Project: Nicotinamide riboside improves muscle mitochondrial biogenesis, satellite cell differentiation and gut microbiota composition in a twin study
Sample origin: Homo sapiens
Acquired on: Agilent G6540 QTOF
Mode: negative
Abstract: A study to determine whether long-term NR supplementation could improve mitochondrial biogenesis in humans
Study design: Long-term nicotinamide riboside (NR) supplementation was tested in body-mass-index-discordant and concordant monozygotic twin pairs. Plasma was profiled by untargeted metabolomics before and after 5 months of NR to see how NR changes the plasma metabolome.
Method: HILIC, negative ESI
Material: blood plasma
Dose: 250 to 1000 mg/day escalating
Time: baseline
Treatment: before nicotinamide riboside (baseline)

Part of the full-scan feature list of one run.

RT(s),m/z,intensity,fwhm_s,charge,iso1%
38,607.002,1.3e3,12,-,-
38,770.998,1.1e3,4,-,-
39,684.995,1.3e3,4,-,-
39,366.994,1.3e3,10,-,-
39,242.989,1.2e3,15,-,-
39,298.994,1.2e3,8,-,-
39,224.996,1.2e3,20,-,-
39,278.991,9.8e2,14,-,-
39,867.009,9.1e2,21,-,-
40,380.994,1.4e3,8,-,-
40,414.997,1.4e3,21,-,-
40,570.994,1.3e3,20,-,-
40,282.996,1.2e3,7,-,-
40,236.979,1.1e3,19,-,-
40,857.010,1.1e3,12,-,-
40,222.997,1.0e3,5,-,-
40,905.011,9.8e2,17,-,-
40,774.997,9.6e2,6,-,-
40,328.993,9.5e2,5,-,-
40,284.997,1.5e3,6,-,-
40,600.998,1.4e3,44,-,-
40,576.997,1.4e3,21,-,-
40,280.989,1.4e3,11,-,-
40,615.005,1.4e3,3,-,-
40,683.003,1.3e3,18,-,-
40,302.993,1.2e3,9,-,-
40,743.009,1.2e3,5,-,-
40,410.994,1.2e3,7,-,-
40,660.993,1.1e3,7,-,-
40,817.003,1.1e3,41,-,-
41,494.992,1.5e3,6,-,-
41,643.001,1.4e3,26,-,-
41,1587.137,1.4e3,2,-,-
41,633.003,1.4e3,11,-,-
41,634.995,1.4e3,20,-,-
41,661.001,1.3e3,32,-,-
41,424.995,1.3e3,21,-,-
41,254.989,1.2e3,15,-,-
41,881.009,1.1e3,21,-,-
41,887.010,1.1e3,7,-,-
41,671.010,1.0e3,5,-,-
42,320.995,1.5e3,17,-,-
42,536.997,1.4e3,15,-,-
42,291.000,1.4e3,10,-,-
42,288.998,1.3e3,15,-,-
42,556.999,1.2e3,16,-,-
42,760.997,1.1e3,9,-,-
42,771.004,9.8e2,11,-,-
42,777.011,1.4e3,4,-,-
42,733.004,1.3e3,15,-,-
42,609.000,1.2e3,52,-,-
42,757.001,1.2e3,6,-,-
42,364.997,1.1e3,12,-,-
42,753.010,1.1e3,6,-,-
42,266.990,1.1e3,11,-,-
42,727.006,1.1e3,6,-,-
42,783.005,1.1e3,17,-,-
42,779.004,9.9e2,42,-,-
42,879.004,9.1e2,38,-,-
43,695.000,1.4e3,10,-,-
43,645.001,1.2e3,10,-,-
43,735.002,1.2e3,19,-,-
43,538.994,1.4e3,11,-,-
43,342.988,1.2e3,9,-,-
43,641.003,1.1e3,9,-,-
43,847.009,1.0e3,39,-,-
43,794.537,1.0e3,7,-,-
43,821.000,9.3e2,7,-,-
44,631.004,1.4e3,14,-,-
44,792.532,1.3e3,8,-,-
44,550.992,1.1e3,2,-,-
44,236.996,1.0e3,10,-,-
45,697.001,1.2e3,7,-,-
45,272.997,1.0e3,6,-,-
45,604.995,1.2e3,4,-,-
45,252.990,9.7e2,4,-,-
45,965.010,9.1e2,35,-,-
46,456.993,1.4e3,23,-,-
46,366.995,1.4e3,17,-,-
46,204.068,9.4e2,3,-,-
46,392.990,1.5e3,65,-,-
46,378.995,1.4e3,43,-,-
47,551.001,1.3e3,4,-,-
47,181.051,1.2e3,3,-,-
47,286.985,1.0e3,6,-,-
48,426.993,1.4e3,10,-,-
48,625.000,1.3e3,13,-,-
48,362.997,1.1e3,4,-,-
48,494.992,1.0e3,2,-,-
48,677.005,9.5e2,12,-,-
48,685.001,1.2e3,41,-,-
48,839.009,1.0e3,17,-,-
48,1029.008,9.1e2,4,-,-
49,392.994,1.2e3,9,-,-
49,627.008,1.1e3,6,-,-
49,256.987,1.4e3,15,-,-
50,568.997,1.2e3,6,-,-
50,715.001,1.2e3,48,-,-
50,606.996,1.2e3,12,-,-
50,280.985,1.1e3,8,-,-
